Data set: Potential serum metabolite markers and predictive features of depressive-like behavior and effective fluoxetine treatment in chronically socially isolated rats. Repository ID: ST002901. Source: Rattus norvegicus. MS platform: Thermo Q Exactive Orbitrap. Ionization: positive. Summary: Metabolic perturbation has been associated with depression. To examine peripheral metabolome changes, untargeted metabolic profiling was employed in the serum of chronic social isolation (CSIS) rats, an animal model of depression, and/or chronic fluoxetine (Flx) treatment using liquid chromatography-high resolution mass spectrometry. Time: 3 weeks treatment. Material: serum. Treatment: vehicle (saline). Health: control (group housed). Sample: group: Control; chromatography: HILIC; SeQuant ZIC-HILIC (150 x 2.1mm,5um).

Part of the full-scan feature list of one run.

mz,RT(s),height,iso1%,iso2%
256.091,232,9.2e5,-,-
224.103,232,6.8e5,-,-
105.069,232,6.2e5,-,-
257.112,232,6.0e5,-,-
103.053,232,5.8e5,-,-
220.103,232,5.6e5,-,-
118.065,232,3.9e5,-,-
225.106,232,3.4e5,-,-
67.042,232,2.8e5,-,-
149.071,232,2.1e5,-,-
554.324,232,1.6e5,-,-
171.149,232,1.6e5,-,-
126.055,232,1.6e5,-,-
132.080,232,1.5e5,-,-
85.067,232,1.5e5,-,-
152.050,232,1.2e5,-,-
162.055,232,1.2e5,-,-
83.068,232,1.1e5,-,-
77.038,236,6.4e5,-,-
71.990,236,6.2e5,-,-
191.063,236,3.3e5,-,-
121.088,236,2.0e5,-,-
115.050,239,1.4e6,-,-
112.050,239,9.3e5,-,-
90.055,239,7.6e5,-,-
64.016,239,4.5e5,-,-
84.062,239,1.1e5,-,-
84.057,242,6.6e5,-,-
138.994,242,4.4e5,-,-
142.023,242,3.1e5,-,-
238.001,242,2.8e5,-,-
219.112,242,1.8e5,-,-
91.053,242,1.1e5,-,-
82.042,242,8.7e4,-,-
241.094,245,1.7e6,-,-
128.062,245,1.5e6,-,-
356.351,245,1.4e6,-,-
237.105,245,1.3e6,-,-
151.031,245,1.2e6,-,-
60.023,245,8.9e5,-,-
475.190,245,8.8e5,-,-
115.053,245,8.4e5,-,-
167.007,245,8.1e5,-,-
154.023,245,7.4e5,-,-
141.010,245,7.4e5,-,-
153.070,245,6.7e5,-,-
116.061,245,6.5e5,-,-
140.026,245,6.3e5,-,-
191.043,245,6.2e5,-,-
168.081,245,5.3e5,-,-
428.373,245,4.2e5,-,-
154.077,245,4.1e5,-,-
143.085,245,3.4e5,-,-
144.093,245,3.4e5,-,-
130.065,245,2.6e5,-,-
248.083,245,2.1e5,-,-
177.046,245,1.9e5,-,-
101.071,245,1.5e5,-,-
495.653,245,1.2e5,-,-
418.388,249,9.3e5,27,-
181.053,249,3.9e5,-,-
83.052,249,1.3e5,-,-
60.045,252,5.5e5,-,-
267.115,252,5.3e5,-,-
517.330,255,1.4e6,29,-
402.131,255,4.6e5,-,-
83.058,255,3.7e5,-,-
522.285,255,2.0e5,24,-
286.310,255,2.0e5,-,-
230.175,255,1.1e5,-,-
146.060,255,9.3e4,-,-
169.069,255,5.7e4,-,-
139.123,255,4.5e4,-,-
206.073,255,3.1e4,-,-
144.982,259,1.3e6,-,-
500.303,259,1.0e6,27,-
464.282,259,5.8e5,30,-
482.292,259,3.0e5,30,-
205.133,259,2.9e5,-,-
253.112,259,1.0e5,-,-
490.192,259,8.1e4,-,-
83.080,259,5.9e4,-,-
628.403,259,5.3e4,-,-
74.058,259,2.5e4,-,-
258.278,262,7.1e5,12,-
505.192,262,2.8e5,24,-
531.309,262,1.8e5,28,-
79.574,262,1.4e5,-,-
63.274,262,1.2e5,-,-
132.081,262,1.0e5,-,-
197.074,262,7.6e4,-,-
221.122,262,5.9e4,-,-
83.075,262,4.3e4,-,-
305.086,262,4.0e4,-,-
300.289,262,3.9e4,-,-
214.216,262,3.1e4,-,-
201.990,262,3.1e4,-,-
83.045,262,2.7e4,-,-
274.258,265,5.8e5,-,-
318.280,265,3.2e5,-,-
